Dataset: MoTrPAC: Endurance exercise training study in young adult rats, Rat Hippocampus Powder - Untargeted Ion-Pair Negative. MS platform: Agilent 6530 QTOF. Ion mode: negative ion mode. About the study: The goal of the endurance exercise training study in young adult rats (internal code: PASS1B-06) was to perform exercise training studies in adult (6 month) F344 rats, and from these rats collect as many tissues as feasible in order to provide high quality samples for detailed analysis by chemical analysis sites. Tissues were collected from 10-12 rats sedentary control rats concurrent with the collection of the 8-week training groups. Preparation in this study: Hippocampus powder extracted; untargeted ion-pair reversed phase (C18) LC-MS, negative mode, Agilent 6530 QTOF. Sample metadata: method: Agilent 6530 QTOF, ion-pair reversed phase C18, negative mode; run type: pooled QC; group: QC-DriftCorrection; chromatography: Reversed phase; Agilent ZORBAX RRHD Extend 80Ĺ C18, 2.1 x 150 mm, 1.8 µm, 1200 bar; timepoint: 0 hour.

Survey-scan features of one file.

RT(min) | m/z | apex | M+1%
9.73 | 694.129 | 5.3e3 | 33
9.80 | 742.069 | 3.4e4 | 28
9.80 | 840.036 | 2.1e4 | 29
9.80 | 959.987 | 5.9e3 | 27
9.80 | 938.004 | 5.7e3 | 23
9.80 | 620.020 | 4.5e3 | 26
9.80 | 862.019 | 4.3e3 | 29
9.83 | 762.085 | 1.3e4 | 25
9.83 | 784.067 | 1.2e4 | 25
9.85 | 1124.063 | 8.2e3 | 42
9.85 | 194.928 | 5.7e3 | -
9.86 | 664.118 | 2.4e5 | 26
9.86 | 1026.095 | 1.3e4 | 31
9.86 | 686.100 | 8.2e3 | 30
9.86 | 1082.065 | 5.6e3 | 38
9.86 | 96.961 | 5.4e3 | -
9.88 | 1004.113 | 3.3e4 | 34
9.88 | 1062.943 | 4.7e3 | -
9.90 | 678.985 | 4.2e4 | 17
9.90 | 1091.147 | 1.9e4 | 40
9.90 | 1040.962 | 1.8e4 | 22
9.90 | 700.967 | 1.3e4 | 12
9.90 | 1018.980 | 4.8e3 | 25
9.91 | 766.018 | 1.4e5 | 23
9.91 | 338.989 | 3.8e4 | 8
9.91 | 1127.995 | 2.4e4 | 31
9.91 | 1193.046 | 2.3e4 | 40
9.91 | 1106.013 | 2.1e4 | 28
9.91 | 1149.977 | 6.5e3 | 33
9.91 | 772.037 | 6.1e3 | -
9.93 | 853.051 | 8.4e4 | 24
9.93 | 426.022 | 3.0e4 | 12
9.93 | 572.080 | 2.2e4 | 23
9.93 | 788.000 | 1.9e4 | 19
9.93 | 809.980 | 4.4e3 | 15
9.93 | 999.110 | 4.1e3 | 29
9.96 | 875.034 | 1.5e4 | 28
9.96 | 796.028 | 8.8e3 | 19
9.98 | 748.007 | 1.1e4 | -
9.98 | 780.034 | 5.7e3 | -
9.98 | 897.014 | 4.5e3 | 29
9.98 | 660.974 | 4.5e3 | -
10.01 | 640.031 | 3.9e3 | 38
10.05 | 191.020 | 6.1e3 | -
10.11 | 868.439 | 4.4e3 | 55
10.13 | 1062.554 | 6.9e3 | 44
10.13 | 1059.579 | 3.7e3 | 60
10.20 | 700.966 | 3.9e3 | -
10.25 | 740.188 | 5.6e3 | 41
10.26 | 1106.581 | 7.7e3 | 60
10.26 | 146.966 | 6.5e3 | -
10.26 | 912.466 | 4.4e3 | 31
10.28 | 1103.607 | 4.3e3 | 52
10.33 | 1150.607 | 1.0e4 | 62
10.35 | 1147.631 | 5.3e3 | 63
10.35 | 1194.634 | 4.8e3 | 62
10.38 | 1021.175 | 4.7e3 | 41
10.38 | 695.104 | 3.7e3 | 32
10.40 | 651.138 | 4.5e4 | 26
10.40 | 999.192 | 1.5e4 | 44
10.40 | 673.120 | 9.7e3 | 30
10.40 | 325.066 | 7.1e3 | -
10.40 | 615.140 | 6.4e3 | 23
10.40 | 993.179 | 5.0e3 | 37
10.40 | 1078.167 | 3.8e3 | 48
10.41 | 629.156 | 2.0e5 | 26
10.41 | 607.174 | 1.7e5 | 30
10.41 | 303.084 | 1.6e5 | 14
10.41 | 955.228 | 7.1e4 | 46
10.41 | 977.210 | 4.7e4 | 37
10.41 | 285.073 | 2.9e4 | 12
10.41 | 971.197 | 8.0e3 | 40
10.41 | 645.125 | 6.2e3 | 29
10.48 | 788.139 | 1.0e4 | 29
10.48 | 766.156 | 3.9e3 | -
10.50 | 462.067 | 1.1e4 | 20
10.51 | 687.107 | 7.1e3 | 33
10.53 | 484.048 | 8.7e3 | 27
10.53 | 925.140 | 6.0e3 | 38
10.53 | 947.122 | 5.0e3 | 45
10.53 | 969.103 | 4.4e3 | 33
10.55 | 691.276 | 7.6e4 | 42
10.55 | 852.172 | 5.7e3 | 47
10.56 | 713.257 | 9.6e3 | 56
10.56 | 408.130 | 4.6e3 | 36
10.56 | 795.260 | 4.3e3 | 56
10.56 | 430.112 | 3.8e3 | -
10.65 | 579.027 | 1.7e4 | 20
10.65 | 146.966 | 7.9e3 | -
10.65 | 601.010 | 4.6e3 | 17
10.66 | 686.141 | 9.4e3 | 32
10.71 | 991.210 | 1.1e4 | 46
10.71 | 1013.191 | 5.1e3 | 43
10.73 | 784.150 | 2.7e4 | 34
10.73 | 806.131 | 8.6e3 | 37
10.81 | 663.113 | 1.3e4 | 30
10.81 | 685.096 | 5.5e3 | 31
10.81 | 707.077 | 3.9e3 | -
10.83 | 320.062 | 7.8e3 | 17
10.83 | 849.040 | 7.4e3 | 27
10.86 | 505.988 | 7.5e3 | -
10.94 | 652.047 | 3.7e3 | 18
11.08 | 146.966 | 6.4e3 | -
11.26 | 1124.086 | 4.8e3 | -
11.28 | 1071.174 | 6.8e4 | 40
11.29 | 1093.156 | 2.9e4 | 44
11.29 | 1115.138 | 1.4e4 | 44
11.29 | 1137.119 | 7.6e3 | 43
11.29 | 1159.101 | 5.2e3 | 41
11.36 | 766.104 | 1.1e5 | 27
11.36 | 810.068 | 1.0e4 | 27
11.38 | 788.086 | 3.2e4 | 26
11.38 | 895.045 | 1.1e4 | 31
11.38 | 873.063 | 9.6e3 | 33
11.38 | 1064.998 | 5.5e3 | 40
11.38 | 981.019 | 4.6e3 | 32
11.38 | 1149.975 | 4.5e3 | 33
11.48 | 808.117 | 5.5e3 | 27
11.91 | 61.989 | 1.6e4 | -
12.49 | 982.991 | 4.9e4 | 24
12.49 | 980.017 | 4.1e4 | 22
13.47 | 558.328 | 4.8e3 | 33
13.49 | 473.218 | 1.6e4 | 32
13.49 | 59.015 | 5.6e3 | -
13.76 | 537.343 | 4.0e3 | 41
13.77 | 542.333 | 2.4e5 | 33
13.77 | 61.989 | 7.6e4 | -
13.77 | 1019.703 | 1.7e4 | 67
13.77 | 621.361 | 4.9e3 | 41
13.79 | 539.359 | 1.9e5 | 36
13.79 | 146.966 | 8.3e3 | -
13.79 | 838.543 | 4.2e3 | 51
13.79 | 515.314 | 4.1e3 | 37
14.25 | 654.419 | 6.2e3 | 34
14.30 | 470.261 | 9.0e3 | -
14.37 | 605.058 | 5.3e3 | -
14.37 | 520.080 | 4.3e3 | 15
14.37 | 775.012 | 3.9e3 | 25
14.39 | 265.148 | 1.6e5 | 15
14.39 | 529.352 | 8.2e4 | 27
14.39 | 531.303 | 2.9e4 | 32
14.39 | 732.511 | 2.7e4 | 39
14.39 | 716.516 | 2.4e4 | 39
14.39 | 553.284 | 1.4e4 | -
14.39 | 660.455 | 9.6e3 | 42
14.39 | 435.103 | 7.2e3 | 16
14.39 | 638.262 | 7.0e3 | 29
14.39 | 723.239 | 6.6e3 | 30
14.39 | 350.125 | 5.9e3 | -
14.39 | 808.216 | 5.3e3 | -
14.39 | 893.195 | 4.3e3 | -
14.39 | 563.308 | 3.8e3 | 40
14.39 | 764.517 | 3.8e3 | -
14.42 | 297.153 | 1.4e4 | 27
14.44 | 561.357 | 1.1e4 | 39
14.45 | 801.984 | 5.0e3 | -
14.50 | 872.025 | 4.5e3 | 26
14.52 | 572.312 | 4.7e3 | 45
14.55 | 1156.669 | 5.1e3 | 62
14.64 | 645.326 | 5.0e3 | 49
14.64 | 651.079 | 5.0e3 | 29
14.65 | 311.169 | 4.2e4 | 21
14.65 | 575.374 | 2.9e4 | 40
14.65 | 396.146 | 9.9e3 | 20
14.65 | 900.056 | 3.9e3 | 34
14.67 | 421.227 | 2.1e4 | 18
14.67 | 481.124 | 5.7e3 | 33
14.67 | 623.345 | 4.1e3 | 40
14.69 | 566.102 | 5.4e3 | -
14.69 | 736.058 | 4.2e3 | 28
14.69 | 821.034 | 3.8e3 | 31
14.70 | 809.600 | 4.2e3 | -
14.72 | 643.289 | 1.2e4 | 37
14.74 | 953.446 | 3.8e3 | 67
14.75 | 619.289 | 2.2e5 | 32
14.75 | 704.267 | 3.5e4 | 31
14.75 | 701.292 | 1.3e4 | 40
14.75 | 789.243 | 1.2e4 | 37
14.75 | 874.222 | 8.9e3 | 33
14.75 | 959.199 | 5.3e3 | 41
14.75 | 1044.175 | 3.8e3 | 37
14.75 | 783.294 | 3.7e3 | 50
14.77 | 568.268 | 5.8e4 | 34
14.77 | 653.245 | 1.3e4 | 35
14.77 | 808.597 | 6.6e3 | -
14.77 | 675.227 | 6.3e3 | 35
14.77 | 760.204 | 4.8e3 | 29
14.77 | 590.251 | 4.8e3 | 28
14.77 | 1188.562 | 4.4e3 | 80
14.79 | 544.278 | 5.6e3 | 39
14.79 | 1006.579 | 5.5e3 | 46
14.79 | 962.554 | 5.3e3 | 42
14.79 | 1050.605 | 4.2e3 | 56
14.79 | 959.579 | 4.2e3 | 66
14.80 | 555.274 | 2.1e4 | 28
14.80 | 653.299 | 8.4e3 | 45
14.80 | 871.528 | 6.2e3 | 51
14.80 | 915.552 | 5.4e3 | 48
14.80 | 918.527 | 4.9e3 | -
14.80 | 783.473 | 4.4e3 | 49
14.82 | 531.273 | 1.1e4 | 32
14.82 | 827.499 | 5.0e3 | 60
14.82 | 875.555 | 4.2e3 | 47
14.82 | 874.500 | 4.0e3 | 54
14.84 | 524.278 | 4.1e4 | 32
14.84 | 325.184 | 3.9e4 | 28
14.84 | 589.389 | 2.3e4 | 36
14.84 | 609.255 | 9.0e3 | 35
14.84 | 629.322 | 6.9e3 | 35
14.84 | 831.532 | 6.0e3 | 44
14.84 | 626.346 | 5.6e3 | 38
14.84 | 787.506 | 5.4e3 | 35
14.84 | 694.234 | 4.4e3 | -
14.85 | 831.471 | 5.0e3 | -
14.87 | 410.162 | 7.5e3 | -
14.87 | 603.350 | 6.0e3 | -
14.87 | 495.140 | 4.7e3 | 35
14.87 | 293.180 | 4.4e3 | -
14.87 | 557.384 | 3.8e3 | -
14.87 | 580.117 | 3.8e3 | -
14.87 | 743.479 | 3.7e3 | 51
14.90 | 495.103 | 5.3e3 | -
14.92 | 972.300 | 6.4e3 | 58
14.92 | 578.297 | 4.8e3 | -
14.94 | 524.240 | 6.5e4 | 27
14.94 | 850.406 | 6.2e3 | 43
14.94 | 694.183 | 6.2e3 | -
14.95 | 626.301 | 1.7e4 | -
14.95 | 609.211 | 1.4e4 | 35
14.95 | 630.278 | 7.6e3 | -
14.95 | 1049.486 | 4.5e3 | 44
14.97 | 606.278 | 1.3e4 | 19
14.97 | 1067.531 | 5.4e3 | -
15.00 | 605.321 | 5.7e4 | 31
15.00 | 602.346 | 4.6e4 | 36
15.00 | 980.016 | 6.8e3 | 22
15.00 | 684.349 | 5.6e3 | 39
15.00 | 582.280 | 5.2e3 | 26
15.00 | 775.275 | 5.1e3 | 43
15.00 | 942.103 | 3.9e3 | 32
15.00 | 945.231 | 3.9e3 | 30
15.02 | 718.418 | 1.4e4 | 49
15.02 | 982.991 | 1.2e4 | 22
15.02 | 690.299 | 7.7e3 | 33
15.02 | 655.422 | 4.5e3 | 66
15.02 | 522.285 | 4.2e3 | 32
15.04 | 146.966 | 1.3e4 | -
15.05 | 581.321 | 2.5e4 | 30
15.05 | 509.289 | 2.2e4 | 27
15.05 | 578.347 | 1.8e4 | 31
15.05 | 603.403 | 6.8e3 | 44
15.05 | 666.299 | 4.7e3 | 25
15.05 | 594.266 | 4.1e3 | -
15.07 | 339.200 | 1.6e4 | 22
15.09 | 597.305 | 1.7e4 | -
15.09 | 483.274 | 9.7e3 | 28
15.09 | 808.597 | 5.9e3 | -
15.15 | 554.303 | 4.4e4 | 32
15.15 | 146.955 | 1.5e4 | -
15.15 | 522.243 | 1.1e4 | 31
15.15 | 642.249 | 1.0e4 | 31
15.15 | 812.191 | 6.5e3 | 37
15.15 | 727.219 | 6.5e3 | 37
15.15 | 897.162 | 5.3e3 | 45
15.15 | 639.275 | 5.1e3 | -
15.15 | 1052.570 | 4.3e3 | 51
15.15 | 956.046 | 3.8e3 | 37
15.17 | 557.278 | 5.7e4 | 29
15.17 | 509.249 | 3.1e4 | -
15.17 | 636.301 | 4.5e3 | -
15.24 | 524.318 | 8.9e3 | 29
15.25 | 583.336 | 4.3e4 | 30
15.25 | 478.293 | 1.2e4 | 24
15.25 | 544.328 | 8.2e3 | 29
15.25 | 668.314 | 6.2e3 | 39
15.25 | 753.290 | 5.5e3 | 31
15.25 | 687.383 | 5.0e3 | 38
15.25 | 838.269 | 4.8e3 | 38
15.25 | 673.367 | 4.0e3 | 45
15.27 | 580.362 | 3.4e4 | 35
15.27 | 255.233 | 5.3e3 | 18
15.27 | 662.366 | 4.0e3 | -
15.29 | 528.311 | 7.8e3 | 31
15.29 | 798.564 | 3.7e3 | 37
15.30 | 452.278 | 1.5e4 | 27
15.30 | 277.217 | 8.2e3 | 24
15.30 | 537.255 | 4.6e3 | -
15.30 | 813.256 | 4.2e3 | 29
15.32 | 772.550 | 1.6e4 | 59
15.32 | 947.609 | 7.5e3 | 55
15.32 | 437.291 | 5.3e3 | -
15.32 | 970.135 | 4.3e3 | 36
15.34 | 554.347 | 2.3e5 | 32
15.34 | 557.321 | 2.1e5 | 28
15.34 | 1052.653 | 5.4e4 | 52
15.34 | 636.349 | 2.1e4 | 36
15.34 | 1137.630 | 1.9e4 | 55
15.34 | 722.533 | 1.8e4 | 45
15.34 | 1049.678 | 1.8e4 | 60
15.34 | 639.324 | 1.8e4 | 28
15.34 | 227.202 | 8.5e3 | 15
15.34 | 1134.655 | 5.9e3 | 49
15.34 | 982.208 | 5.7e3 | 36
15.34 | 480.309 | 4.8e3 | -
15.34 | 718.354 | 3.7e3 | 31
15.35 | 146.966 | 2.4e4 | -
15.35 | 642.299 | 2.3e4 | 26
15.35 | 812.253 | 1.3e4 | -
15.35 | 727.276 | 9.4e3 | 33
15.35 | 897.231 | 7.5e3 | 40
15.35 | 721.327 | 3.8e3 | -
15.37 | 1067.186 | 3.8e3 | 42
15.39 | 550.334 | 4.3e3 | 41
15.39 | 281.249 | 4.0e3 | -
15.40 | 1078.669 | 9.9e3 | 73
15.40 | 973.626 | 4.6e3 | 57
15.42 | 478.294 | 2.3e4 | 26
15.42 | 748.550 | 8.5e3 | 48
15.42 | 563.273 | 6.4e3 | 32
15.44 | 580.362 | 7.5e4 | 35
15.44 | 662.366 | 7.5e3 | 40
15.44 | 1163.647 | 4.3e3 | 70
15.44 | 59.015 | 4.0e3 | -
15.44 | 999.641 | 3.7e3 | 56
15.45 | 583.337 | 9.2e4 | 31
15.45 | 774.565 | 1.7e4 | 50
15.45 | 668.315 | 1.4e4 | 36
15.45 | 1104.685 | 8.2e3 | 66
15.45 | 665.341 | 7.3e3 | 44
15.45 | 753.292 | 7.0e3 | 35
15.45 | 529.424 | 6.4e3 | 37
15.45 | 1008.224 | 5.2e3 | 31
15.45 | 1189.664 | 4.0e3 | 62
15.45 | 1093.201 | 3.9e3 | 36
15.47 | 253.218 | 3.3e4 | 18
15.47 | 848.582 | 1.3e4 | 57
15.47 | 838.270 | 1.0e4 | 30
15.47 | 923.246 | 7.3e3 | 32
15.47 | 507.442 | 5.7e3 | 34
15.49 | 412.211 | 8.8e3 | 25
15.49 | 603.440 | 7.3e3 | 48
15.49 | 409.237 | 5.0e3 | -
15.49 | 822.570 | 4.7e3 | 69
15.50 | 327.234 | 1.7e4 | 26
15.50 | 677.456 | 5.8e3 | 49
15.52 | 599.321 | 3.8e4 | 30
15.52 | 640.347 | 8.1e3 | 29
15.52 | 684.298 | 6.8e3 | 37
15.54 | 653.455 | 6.0e3 | 55
15.57 | 473.283 | 3.7e4 | 33
15.57 | 436.284 | 8.1e3 | 31
15.59 | 303.233 | 2.3e5 | 23
15.59 | 629.455 | 9.0e4 | 48
15.59 | 385.236 | 1.9e4 | 19
15.59 | 714.433 | 1.4e4 | 52
15.59 | 955.677 | 1.1e4 | 63
15.59 | 824.582 | 1.1e4 | 57
15.59 | 711.458 | 1.0e4 | 46
15.59 | 798.566 | 8.9e3 | 59
15.59 | 470.215 | 7.2e3 | 29
15.59 | 737.487 | 7.0e3 | 40
15.59 | 552.216 | 4.5e3 | -
15.60 | 607.473 | 4.8e4 | 44
15.60 | 388.211 | 3.3e4 | 22
15.60 | 467.240 | 7.2e3 | 19
15.60 | 473.189 | 5.4e3 | 28
15.60 | 609.277 | 3.8e3 | 34
15.62 | 524.300 | 1.4e4 | 42
15.62 | 788.521 | 4.4e3 | 47
15.63 | 605.455 | 2.7e4 | 47
15.63 | 690.431 | 4.3e3 | 52
15.65 | 601.418 | 4.6e3 | 31
15.67 | 462.299 | 6.4e4 | 24
15.67 | 547.277 | 1.6e4 | 27
15.67 | 632.255 | 1.0e4 | 29
15.67 | 717.232 | 8.5e3 | 39
15.67 | 802.210 | 7.9e3 | 28
15.67 | 544.301 | 6.5e3 | 40
15.67 | 972.165 | 6.4e3 | 25
15.67 | 887.187 | 6.2e3 | 34
15.67 | 443.240 | 5.5e3 | 28
15.67 | 571.337 | 4.6e3 | 31
15.68 | 279.233 | 1.7e5 | 20
15.68 | 581.455 | 5.6e4 | 36
15.68 | 559.474 | 3.1e4 | 42
15.68 | 364.211 | 1.7e4 | 18
15.68 | 361.237 | 1.4e4 | 23
15.68 | 663.458 | 1.1e4 | 36
15.68 | 666.432 | 6.8e3 | 55
15.68 | 446.214 | 5.9e3 | 39
15.68 | 764.525 | 5.5e3 | 63
15.68 | 883.678 | 5.2e3 | 77
15.68 | 774.566 | 4.4e3 | 45
15.68 | 1057.142 | 4.3e3 | 36
15.78 | 1081.718 | 4.0e3 | -
15.80 | 543.342 | 4.3e3 | 29
15.82 | 585.352 | 1.9e4 | -
15.82 | 582.378 | 1.1e4 | -
15.82 | 996.741 | 3.7e3 | -
15.90 | 569.359 | 3.9e3 | -
